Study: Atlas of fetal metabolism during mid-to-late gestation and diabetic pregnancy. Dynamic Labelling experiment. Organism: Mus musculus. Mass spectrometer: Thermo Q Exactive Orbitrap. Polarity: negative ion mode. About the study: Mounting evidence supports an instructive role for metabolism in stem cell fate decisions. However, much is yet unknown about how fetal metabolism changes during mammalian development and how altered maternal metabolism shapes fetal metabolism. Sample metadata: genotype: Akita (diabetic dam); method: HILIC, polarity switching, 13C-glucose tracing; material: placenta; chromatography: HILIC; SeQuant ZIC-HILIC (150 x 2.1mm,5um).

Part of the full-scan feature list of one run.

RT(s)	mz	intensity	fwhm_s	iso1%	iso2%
997	130.086	1.1e4	39	-	-
1000	242.103	1.2e4	59	-	-
1000	264.160	1.1e4	62	-	-
1000	281.248	1.1e4	49	-	-
1000	196.061	9.9e3	62	-	-
1004	124.006	4.8e4	23	-	-
1004	112.003	1.1e4	59	-	-
1007	79.029	1.2e4	43	-	-
1007	358.891	9.8e3	23	-	-
1010	377.858	1.8e4	399	-	-
1010	241.083	1.0e4	36	-	-
1010	176.056	1.0e4	66	-	-
1010	123.044	8.6e3	30	-	-
1014	436.825	6.2e4	510	-	-
1014	382.864	1.1e4	99	-	-
1014	141.054	1.1e4	33	-	-
1017	377.841	1.4e4	115	-	-
1020	498.799	1.5e4	353	-	-
1023	397.836	1.0e4	23	-	-
1027	167.052	1.1e4	72	-	-
1030	259.920	1.0e4	26	-	-
1033	156.907	2.8e4	111	-	-
1033	482.823	1.5e4	232	-	-
1033	394.858	1.3e4	158	-	-
1033	158.907	1.2e4	16	-	-
1033	160.909	1.1e4	16	-	-
1033	125.096	9.9e3	30	-	-
1036	447.994	1.3e4	72	-	-
1036	540.798	1.1e4	43	-	-
1040	71.012	1.1e4	39	-	-
1040	442.831	1.0e4	26	-	-
1040	253.085	1.0e4	33	-	-
1043	338.863	1.1e4	89	-	-
1043	332.908	1.0e4	33	-	-
1046	385.859	1.6e4	307	-	-
1046	230.104	1.2e4	46	-	-
1046	166.046	1.1e4	36	-	-
1046	414.856	1.0e4	26	-	-
1046	146.054	9.1e3	43	-	-
1050	130.050	1.3e4	72	-	-
